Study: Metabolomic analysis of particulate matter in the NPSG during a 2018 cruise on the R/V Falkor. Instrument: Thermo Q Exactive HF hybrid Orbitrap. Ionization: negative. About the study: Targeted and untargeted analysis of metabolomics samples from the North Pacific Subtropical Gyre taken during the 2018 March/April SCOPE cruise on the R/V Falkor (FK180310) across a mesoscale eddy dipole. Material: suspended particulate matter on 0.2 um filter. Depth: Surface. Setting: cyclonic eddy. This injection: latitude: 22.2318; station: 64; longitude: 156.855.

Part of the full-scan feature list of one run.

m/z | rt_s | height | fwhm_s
265.148 | 89 | 2.0e5 | 8
93.008 | 89 | 7.9e4 | 14
333.156 | 92 | 4.8e5 | 120
124.998 | 92 | 1.6e5 | 25
114.935 | 93 | 5.4e5 | 6
173.082 | 93 | 1.9e5 | 17
293.161 | 93 | 1.5e5 | 20
169.086 | 93 | 1.0e5 | 5
185.045 | 93 | 8.1e4 | 7
95.979 | 94 | 4.5e5 | 461
293.176 | 94 | 3.4e5 | 12
405.213 | 94 | 1.9e5 | 32
215.165 | 94 | 1.8e5 | 41
158.007 | 94 | 1.7e5 | 42
336.327 | 94 | 1.6e5 | 8
255.124 | 94 | 1.6e5 | 15
61.009 | 95 | 2.1e5 | 37
60.974 | 95 | 1.9e5 | 16
227.201 | 95 | 1.8e5 | 53
199.061 | 95 | 1.1e5 | 17
349.151 | 95 | 1.1e5 | 7
157.015 | 96 | 2.0e5 | 155
229.144 | 96 | 2.2e5 | 202
260.122 | 96 | 1.3e5 | 16
351.167 | 96 | 8.2e4 | 10
114.935 | 97 | 6.0e5 | 15
205.050 | 97 | 2.0e5 | 5
345.156 | 97 | 1.6e5 | 12
156.942 | 97 | 1.2e5 | 5
253.145 | 97 | 1.0e5 | 5
290.133 | 98 | 1.8e5 | 26
111.019 | 98 | 1.3e5 | 27
194.043 | 98 | 1.3e5 | 5
203.056 | 98 | 1.3e5 | 26
361.187 | 98 | 8.9e4 | 5
209.094 | 99 | 5.6e5 | 6
60.869 | 99 | 4.9e5 | 10
193.014 | 99 | 3.7e5 | 5
117.055 | 99 | 1.4e5 | 44
283.119 | 99 | 1.2e5 | 24
213.113 | 99 | 1.2e5 | 5
213.149 | 100 | 6.4e5 | 85
317.161 | 100 | 4.1e5 | 129
172.138 | 100 | 2.4e5 | 5
61.005 | 100 | 1.8e5 | 16
375.263 | 100 | 1.7e5 | 10
358.262 | 100 | 1.6e5 | 8
249.098 | 100 | 1.3e5 | 13
72.992 | 100 | 1.1e5 | 8
171.138 | 101 | 6.4e5 | 16
199.134 | 101 | 1.7e5 | 28
373.187 | 101 | 1.6e5 | 112
189.113 | 101 | 1.2e5 | 13
373.250 | 102 | 1.7e5 | 7
227.380 | 102 | 1.6e5 | 13
374.256 | 102 | 1.4e5 | 20
387.203 | 102 | 9.3e4 | 10
185.154 | 103 | 2.4e5 | 35
449.240 | 103 | 1.7e5 | 21
239.140 | 103 | 1.5e5 | 37
228.932 | 103 | 1.4e5 | 15
215.129 | 103 | 1.3e5 | 17
206.075 | 103 | 1.2e5 | 6
119.034 | 103 | 1.2e5 | 5
173.118 | 103 | 1.2e5 | 7
122.060 | 103 | 1.0e5 | 24
61.027 | 104 | 2.8e5 | 16
185.118 | 104 | 1.8e5 | 38
177.091 | 104 | 8.5e4 | 6
389.182 | 106 | 1.4e5 | 85
71.013 | 106 | 1.1e5 | 12
375.203 | 107 | 2.1e5 | 45
89.023 | 107 | 1.8e5 | 54
287.150 | 107 | 1.3e5 | 4
201.113 | 107 | 2.9e5 | 55
293.125 | 107 | 1.5e5 | 36
61.010 | 107 | 1.3e5 | 8
166.050 | 107 | 1.3e5 | 60
151.039 | 107 | 1.1e5 | 13
371.172 | 107 | 1.0e5 | 7
269.140 | 107 | 8.8e4 | 8
65.013 | 108 | 5.8e5 | 7
242.176 | 108 | 5.4e5 | 7
110.035 | 108 | 2.1e5 | 5
96.008 | 108 | 1.9e5 | 38
257.140 | 108 | 1.9e5 | 40
121.065 | 108 | 1.1e5 | 11
211.097 | 109 | 1.3e5 | 26
213.113 | 109 | 1.1e5 | 16
125.096 | 109 | 9.9e4 | 9
231.124 | 110 | 1.3e5 | 26
377.279 | 111 | 1.6e5 | 16
129.091 | 112 | 4.5e5 | 16
239.056 | 112 | 2.6e5 | 8
321.155 | 112 | 1.1e5 | 5
113.023 | 112 | 8.4e4 | 5
241.108 | 113 | 2.4e5 | 74
285.135 | 114 | 1.5e5 | 21
169.050 | 114 | 1.1e5 | 12
207.012 | 115 | 3.2e5 | 6
277.166 | 115 | 1.9e5 | 36
185.027 | 115 | 1.6e5 | 5
383.097 | 115 | 1.3e5 | 4
72.008 | 115 | 1.2e5 | 42
71.013 | 115 | 1.2e5 | 13
392.268 | 115 | 1.0e5 | 8
213.073 | 115 | 1.0e5 | 6
227.376 | 116 | 2.1e5 | 54
61.010 | 116 | 2.1e5 | 37
187.133 | 116 | 1.5e5 | 12
228.160 | 116 | 1.3e5 | 4
259.155 | 116 | 1.1e5 | 8
120.056 | 117 | 4.3e5 | 5
118.040 | 117 | 4.2e5 | 5
121.051 | 117 | 4.0e5 | 5
134.035 | 117 | 3.9e5 | 5
130.040 | 117 | 3.5e5 | 5
105.045 | 117 | 3.4e5 | 11
131.035 | 117 | 3.4e5 | 5
178.843 | 117 | 3.0e5 | 10
180.840 | 117 | 2.5e5 | 5
133.051 | 117 | 2.2e5 | 9
144.056 | 117 | 2.1e5 | 8
146.071 | 117 | 1.9e5 | 6
107.024 | 117 | 1.9e5 | 15
255.124 | 117 | 8.4e4 | 7
114.935 | 117 | 5.5e5 | 12
171.102 | 117 | 5.2e5 | 20
171.067 | 117 | 3.7e5 | 6
176.843 | 117 | 3.5e5 | 7
160.911 | 117 | 3.0e5 | 6
158.911 | 117 | 3.0e5 | 7
229.072 | 117 | 1.4e5 | 16
200.173 | 117 | 1.3e5 | 16
83.049 | 118 | 1.9e5 | 117
155.107 | 118 | 1.0e5 | 7
117.928 | 118 | 1.0e5 | 7
112.984 | 119 | 1.7e5 | 17
127.039 | 120 | 4.5e5 | 129
187.097 | 120 | 3.9e5 | 55
307.140 | 120 | 3.2e5 | 36
183.102 | 120 | 2.1e5 | 24
345.156 | 120 | 1.7e5 | 32
365.182 | 120 | 1.6e5 | 18
305.161 | 120 | 1.5e5 | 19
393.273 | 120 | 1.3e5 | 9
287.150 | 120 | 1.3e5 | 12
325.185 | 120 | 1.1e5 | 9
403.198 | 120 | 1.1e5 | 5
361.187 | 120 | 1.0e5 | 10
235.119 | 121 | 4.5e5 | 145
271.119 | 121 | 3.0e5 | 77
60.957 | 121 | 2.3e5 | 9
111.044 | 121 | 1.8e5 | 42
245.140 | 121 | 1.7e5 | 59
159.102 | 121 | 1.3e5 | 9
349.150 | 121 | 1.3e5 | 7
283.119 | 121 | 1.1e5 | 16
141.091 | 121 | 1.1e5 | 4
185.081 | 122 | 5.6e5 | 75
92.024 | 122 | 5.4e5 | 5
61.027 | 122 | 2.8e5 | 35
155.070 | 122 | 2.7e5 | 49
257.103 | 122 | 2.7e5 | 28
229.108 | 122 | 2.6e5 | 160
303.145 | 122 | 2.5e5 | 9
122.035 | 122 | 2.5e5 | 5
331.177 | 122 | 2.4e5 | 35
243.087 | 122 | 2.2e5 | 15
110.035 | 122 | 2.2e5 | 8
124.051 | 122 | 2.2e5 | 10
111.055 | 122 | 2.2e5 | 14
199.097 | 122 | 2.0e5 | 32
60.979 | 122 | 1.9e5 | 17
319.140 | 122 | 1.7e5 | 93
99.019 | 122 | 1.5e5 | 8
199.006 | 122 | 1.5e5 | 5
145.086 | 122 | 1.2e5 | 25
299.114 | 122 | 1.2e5 | 11
255.087 | 122 | 1.2e5 | 20
97.040 | 122 | 1.2e5 | 12
197.082 | 122 | 1.1e5 | 10
93.008 | 122 | 1.0e5 | 7
335.172 | 123 | 5.8e5 | 6
237.124 | 123 | 5.4e5 | 15
291.145 | 123 | 5.2e5 | 16
201.076 | 123 | 4.8e5 | 12
219.124 | 123 | 4.6e5 | 7
217.108 | 123 | 4.2e5 | 71
275.114 | 123 | 3.6e5 | 42
273.098 | 123 | 3.4e5 | 35
173.118 | 123 | 3.1e5 | 5
247.119 | 123 | 3.0e5 | 5
157.086 | 123 | 2.8e5 | 9
180.033 | 123 | 2.6e5 | 5
305.124 | 123 | 2.6e5 | 27
231.124 | 123 | 2.2e5 | 5
227.092 | 123 | 2.2e5 | 13
331.140 | 123 | 2.0e5 | 21
261.135 | 123 | 1.9e5 | 21
